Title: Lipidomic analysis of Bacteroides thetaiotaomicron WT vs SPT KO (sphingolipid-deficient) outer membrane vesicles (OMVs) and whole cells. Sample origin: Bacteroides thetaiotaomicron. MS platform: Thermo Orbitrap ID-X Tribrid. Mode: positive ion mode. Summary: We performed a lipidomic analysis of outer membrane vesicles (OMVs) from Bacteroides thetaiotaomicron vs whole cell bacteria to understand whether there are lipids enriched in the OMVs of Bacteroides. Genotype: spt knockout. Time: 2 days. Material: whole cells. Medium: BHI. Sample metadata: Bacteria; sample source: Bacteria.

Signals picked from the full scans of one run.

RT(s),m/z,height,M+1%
21,246.206,1.5e5,-
22,278.233,7.9e4,17
23,290.177,4.4e4,21
24,260.222,5.6e4,-
25,224.128,1.8e5,-
25,416.213,4.7e4,-
25,264.217,4.4e4,-
25,453.238,8.4e4,-
26,347.211,1.4e5,-
26,407.232,1.4e5,-
26,860.367,1.8e5,-
27,363.206,2.1e5,-
27,379.238,9.5e4,-
27,914.335,2.3e5,-
27,894.362,1.8e5,-
27,776.598,2.3e5,-
27,780.592,2.2e5,-
27,773.568,2.1e5,-
27,543.656,2.0e5,-
27,747.754,2.0e5,-
27,789.468,1.7e5,-
27,768.613,1.7e5,-
27,601.614,1.7e5,-
27,792.500,1.7e5,-
27,787.545,1.7e5,-
27,779.557,1.6e5,-
27,784.512,1.5e5,-
27,766.541,1.2e5,-
27,1288.243,1.1e5,-
28,364.824,4.7e4,-
28,348.070,6.2e4,-
28,664.117,6.0e4,25
29,235.119,1.8e5,-
30,289.089,5.5e4,-
30,333.116,5.1e4,-
30,245.063,4.9e4,-
30,377.142,4.5e4,-
31,254.161,7.8e4,-
35,251.150,6.2e4,-
37,289.089,4.4e4,-
37,333.116,2.1e5,-
37,242.100,1.5e5,-
37,224.128,1.5e5,-
37,347.211,1.1e5,9
37,270.192,7.5e4,-
37,232.191,6.9e4,-
37,250.201,5.4e4,-
37,542.594,5.0e4,-
38,535.315,1.7e5,-
38,262.201,1.3e5,14
38,229.155,1.0e5,-
38,399.186,1.0e5,-
38,328.160,8.2e4,-
38,262.165,7.7e4,-
38,622.365,7.5e4,31
38,290.233,4.7e4,-
38,356.191,4.2e4,-
38,488.270,9.8e4,20
38,244.154,9.2e4,-
38,444.244,6.8e4,-
38,606.333,4.5e4,-
38,287.110,4.3e4,-
39,320.243,8.4e4,13
39,222.113,5.3e4,-
39,294.227,1.1e5,14
39,288.217,1.1e5,16
39,532.297,6.9e4,20
39,292.248,4.8e4,-
40,652.412,1.6e5,31
90,222.112,5.0e4,-
134,372.187,6.7e4,21
139,416.213,1.2e5,18
139,264.217,7.9e4,-
142,460.239,1.4e5,20
143,228.196,1.1e5,16
145,388.254,6.2e4,-
146,504.265,1.9e5,19
149,490.286,5.1e4,29
150,432.280,1.5e5,18
151,548.291,1.5e5,26
151,445.288,4.4e4,39
153,477.310,5.6e4,19
154,592.318,8.2e4,33
154,534.312,8.3e4,24
155,467.301,6.8e4,38
157,578.338,5.2e4,30
158,521.336,7.8e4,-
158,489.314,7.2e4,47
159,242.211,4.6e4,-
160,292.248,1.8e5,16
161,245.128,4.9e4,17
161,511.328,4.4e4,56
163,226.141,6.0e4,12
164,608.385,1.8e5,26
165,256.227,1.3e5,16
165,288.253,1.2e5,18
167,652.411,1.1e5,29
170,696.438,7.4e4,38
172,224.128,1.3e5,-
172,740.464,5.4e4,45
